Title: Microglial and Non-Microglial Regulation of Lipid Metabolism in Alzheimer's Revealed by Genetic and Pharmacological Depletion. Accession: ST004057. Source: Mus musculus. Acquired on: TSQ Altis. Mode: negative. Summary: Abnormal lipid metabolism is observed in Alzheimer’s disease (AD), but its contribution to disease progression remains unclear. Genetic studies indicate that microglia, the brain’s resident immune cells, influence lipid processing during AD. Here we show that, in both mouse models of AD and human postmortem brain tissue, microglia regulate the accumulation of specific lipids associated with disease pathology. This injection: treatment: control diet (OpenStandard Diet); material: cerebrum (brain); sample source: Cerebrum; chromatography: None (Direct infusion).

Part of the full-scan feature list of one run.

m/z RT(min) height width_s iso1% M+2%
613.6 0.51 6.6e4 9 - -
698.7 0.51 6.4e4 4 - -
740.7 0.51 5.8e4 6 - -
621.8 0.51 5.4e4 9 - -
991.6 0.51 3.9e4 4 - -
994.7 0.51 3.8e4 17 - -
944.1 0.51 3.7e4 12 - -
895.8 0.51 3.6e4 4 - -
829.2 0.51 3.5e4 18 - -
988.8 0.51 3.2e4 10 - -
951.9 0.51 3.0e4 9 - -
623.5 0.52 6.4e4 15 - -
799.8 0.52 6.1e4 10 - -
706.7 0.52 5.8e4 6 - -
780.9 0.52 5.2e4 16 - -
975.3 0.52 4.7e4 12 - -
965.1 0.52 4.5e4 5 - -
941.8 0.52 4.3e4 10 - -
787.1 0.52 3.8e4 8 - -
851.9 0.52 3.6e4 9 - -
953.4 0.52 2.5e4 8 - -
996.7 0.52 2.4e4 4 - -
610.8 0.53 6.7e4 29 - -
718.8 0.53 6.6e4 22 - -
630.8 0.53 5.8e4 17 - -
819.0 0.53 5.8e4 11 - -
619.7 0.53 5.4e4 14 - -
699.8 0.53 5.4e4 14 - -
661.1 0.53 5.3e4 8 - -
610.0 0.53 5.2e4 10 - -
661.8 0.53 5.1e4 6 - -
691.0 0.53 5.0e4 16 - -
981.5 0.53 3.5e4 4 - -
939.5 0.53 3.4e4 13 - -
638.8 0.55 6.4e4 10 - -
681.5 0.55 6.3e4 10 - -
682.9 0.55 6.3e4 10 - -
862.1 0.55 6.1e4 5 - -
635.1 0.55 5.8e4 6 - -
611.9 0.55 5.7e4 10 - -
699.5 0.55 5.4e4 10 - -
863.6 0.55 5.4e4 16 - -
927.6 0.55 5.3e4 16 - -
711.0 0.55 5.1e4 5 - -
954.6 0.55 4.6e4 38 - -
899.7 0.55 4.3e4 18 - -
705.7 0.55 4.3e4 4 - -
875.0 0.55 3.7e4 9 - -
971.7 0.55 3.6e4 6 - -
781.3 0.55 3.5e4 7 - -
986.8 0.55 3.5e4 10 - -
830.2 0.55 3.1e4 12 - -
919.8 0.55 2.9e4 4 - -
936.0 0.55 2.9e4 14 - -
724.5 0.56 9.0e4 10 68 -
809.6 0.56 7.4e4 19 - -
824.9 0.56 6.5e4 7 - -
716.7 0.56 6.0e4 4 - -
891.7 0.56 5.8e4 6 - -
704.5 0.56 5.7e4 2 - -
667.0 0.56 5.6e4 14 - -
950.0 0.56 5.3e4 14 35 -
731.1 0.56 4.8e4 5 - -
706.1 0.56 4.6e4 11 - -
614.4 0.56 3.9e4 6 - -
946.0 0.56 3.8e4 4 - -
908.5 0.56 3.6e4 6 - -
952.5 0.56 3.6e4 18 - -
993.6 0.56 2.6e4 14 - -
754.2 0.57 8.1e4 23 66 -
632.9 0.57 6.2e4 9 - -
628.3 0.57 6.1e4 10 - -
621.3 0.57 6.0e4 23 - -
805.4 0.57 5.4e4 9 - -
846.4 0.57 5.3e4 6 - -
677.5 0.57 5.2e4 6 - -
827.4 0.57 5.0e4 12 - -
934.1 0.57 4.7e4 25 - -
856.1 0.57 4.7e4 10 - -
672.3 0.57 4.6e4 10 - -
989.4 0.57 3.9e4 10 - -
915.2 0.57 3.7e4 4 - -
801.3 0.57 3.4e4 7 - -
919.2 0.57 3.1e4 9 - -
949.1 0.57 2.7e4 13 - -
873.7 0.57 2.0e4 5 - -
744.4 0.59 1.2e5 16 - -
620.0 0.59 6.6e4 3 - -
696.3 0.59 6.2e4 6 - -
742.3 0.59 5.9e4 22 - -
655.0 0.59 5.9e4 14 - -
640.6 0.59 5.8e4 10 - -
739.8 0.59 5.7e4 4 - -
703.6 0.59 5.4e4 6 - -
666.5 0.59 5.0e4 25 - -
868.8 0.59 3.7e4 3 - -
966.0 0.59 2.6e4 7 - -
956.2 0.59 2.5e4 4 - -
682.5 0.60 7.6e4 4 - -
793.5 0.60 7.5e4 12 - -
738.2 0.60 7.4e4 6 - -
779.5 0.60 7.3e4 30 - -
797.0 0.60 6.9e4 6 - -
675.3 0.60 5.8e4 34 - -
737.3 0.60 5.7e4 5 - -
637.5 0.60 4.9e4 7 - -
847.8 0.60 4.4e4 21 - -
802.2 0.60 4.2e4 6 - -
957.7 0.60 3.9e4 6 - -
901.5 0.60 3.4e4 18 - -
707.6 0.60 3.2e4 14 - -
937.7 0.60 2.2e4 4 - -
922.0 0.60 2.2e4 7 - -
651.6 0.60 1.8e4 6 - -
878.8 0.61 5.6e4 9 - -
613.1 0.61 5.6e4 5 - -
643.9 0.61 5.5e4 10 - -
934.8 0.61 5.3e4 6 - -
618.2 0.61 5.2e4 2 - -
697.4 0.61 4.8e4 8 - -
843.5 0.61 4.5e4 16 - -
799.3 0.61 4.4e4 10 - -
769.3 0.61 4.4e4 7 - -
855.7 0.61 4.2e4 34 - -
963.4 0.61 3.9e4 17 - -
916.9 0.61 3.8e4 19 - -
999.4 0.61 3.4e4 14 - -
828.8 0.61 3.4e4 17 - -
926.1 0.61 3.0e4 9 - -
602.9 0.63 6.8e4 10 - -
909.2 0.63 5.0e4 16 - -
933.4 0.63 4.9e4 6 - -
653.4 0.63 4.4e4 11 - -
881.6 0.63 4.3e4 13 - -
905.2 0.63 4.0e4 4 - -
859.0 0.63 3.7e4 5 - -
851.9 0.63 3.6e4 11 - -
984.0 0.63 3.0e4 8 - -
935.2 0.63 2.8e4 14 - -
601.9 0.64 6.4e4 26 - -
730.8 0.64 5.5e4 5 - -
881.0 0.64 3.8e4 14 - -
920.2 0.64 3.6e4 5 - -
826.4 0.64 3.3e4 11 - -
875.3 0.64 3.3e4 19 - -
933.2 0.64 3.2e4 26 - -
914.7 0.64 3.1e4 7 - -
944.8 0.64 2.3e4 6 - -
722.6 0.65 8.6e4 25 - -
642.6 0.65 6.7e4 27 - -
636.9 0.65 6.2e4 15 - -
929.5 0.65 4.2e4 7 - -
969.1 0.65 3.9e4 9 - -
959.8 0.65 3.8e4 10 - -
871.1 0.65 3.4e4 19 - -
985.7 0.65 3.3e4 12 - -
998.1 0.65 2.6e4 10 - -
693.1 0.67 8.2e4 9 - -
685.2 0.67 6.3e4 6 - -
644.8 0.67 6.3e4 14 - -
610.2 0.67 6.1e4 5 - -
641.5 0.67 6.1e4 22 - -
677.9 0.67 5.9e4 6 - -
800.9 0.67 5.9e4 4 - -
664.0 0.67 5.9e4 10 - -
809.0 0.67 5.8e4 6 - -
629.2 0.67 5.7e4 19 - -
657.8 0.67 5.6e4 10 - -
705.1 0.67 5.2e4 6 - -
642.9 0.67 5.2e4 26 - -
989.6 0.67 3.9e4 5 - -
896.4 0.67 3.7e4 6 - -
952.9 0.67 3.6e4 6 - -
936.5 0.67 3.3e4 14 - -
945.5 0.67 2.9e4 14 - -
863.9 0.68 4.7e4 10 - -
867.1 0.68 4.1e4 6 - -
828.0 0.68 3.8e4 11 66 -
625.5 0.68 2.8e4 6 - -
724.1 0.69 7.8e4 6 - -
618.6 0.69 7.3e4 5 - -
688.7 0.69 6.8e4 6 - -
658.9 0.69 5.7e4 13 - -
735.1 0.69 5.0e4 20 - -
758.1 0.69 4.9e4 11 - -
851.2 0.69 4.6e4 4 - -
940.3 0.69 4.2e4 6 - -
718.3 0.69 4.0e4 10 - -
622.3 0.69 3.6e4 12 - -
970.0 0.69 3.5e4 18 - -
995.9 0.69 3.2e4 6 - -
872.0 0.69 2.6e4 5 - -
639.2 0.71 8.0e4 9 - -
719.0 0.71 5.2e4 13 - -
662.1 0.71 5.1e4 13 - -
616.5 0.71 5.0e4 8 - -
716.0 0.71 4.3e4 4 - -
829.8 0.71 4.3e4 8 - -
972.7 0.71 4.0e4 29 - -
811.2 0.71 3.9e4 9 - -
